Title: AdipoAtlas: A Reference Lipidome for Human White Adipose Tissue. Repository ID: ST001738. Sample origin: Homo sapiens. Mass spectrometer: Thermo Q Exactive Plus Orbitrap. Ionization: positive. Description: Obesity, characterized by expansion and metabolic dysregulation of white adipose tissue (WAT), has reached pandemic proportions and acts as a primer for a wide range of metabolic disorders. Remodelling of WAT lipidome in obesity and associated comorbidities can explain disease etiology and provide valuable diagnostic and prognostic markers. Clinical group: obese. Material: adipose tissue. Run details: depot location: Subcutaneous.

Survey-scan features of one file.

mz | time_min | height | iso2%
483.981 | 14.91 | 5.6e5 | -
118.065 | 14.94 | 2.2e6 | -
223.096 | 14.94 | 9.4e5 | -
146.980 | 14.96 | 4.3e6 | -
705.525 | 14.96 | 1.0e6 | -
125.986 | 14.97 | 9.5e5 | -
160.023 | 14.99 | 6.0e5 | -
704.522 | 15.00 | 2.3e6 | -
466.461 | 15.00 | 5.2e5 | -
989.919 | 15.01 | 4.8e6 | 21
522.428 | 15.01 | 3.6e6 | -
184.073 | 15.01 | 7.6e5 | -
530.442 | 15.01 | 7.5e5 | -
118.065 | 15.03 | 2.2e6 | -
523.432 | 15.06 | 1.2e6 | -
146.980 | 15.07 | 4.5e6 | -
754.538 | 15.07 | 1.2e6 | -
118.065 | 15.08 | 2.1e6 | -
159.030 | 15.08 | 1.0e6 | -
223.096 | 15.09 | 1.0e6 | -
102.092 | 15.10 | 3.2e6 | -
145.985 | 15.11 | 5.3e5 | -
164.013 | 15.12 | 9.7e5 | -
831.572 | 15.12 | 5.7e5 | -
118.065 | 15.13 | 2.2e6 | -
470.368 | 15.13 | 1.2e6 | -
160.023 | 15.13 | 6.6e5 | -
469.365 | 15.16 | 4.0e6 | -
830.569 | 15.16 | 1.0e6 | -
118.065 | 15.17 | 2.1e6 | -
177.055 | 15.17 | 2.0e6 | -
407.328 | 15.17 | 6.6e5 | -
416.365 | 15.19 | 2.7e6 | -
698.498 | 15.19 | 6.7e5 | -
125.986 | 15.19 | 9.4e5 | -
417.368 | 15.22 | 7.8e5 | -
415.357 | 15.22 | 5.5e5 | -
730.538 | 15.23 | 5.2e6 | 12
438.347 | 15.23 | 2.7e6 | 5
780.553 | 15.23 | 2.2e6 | -
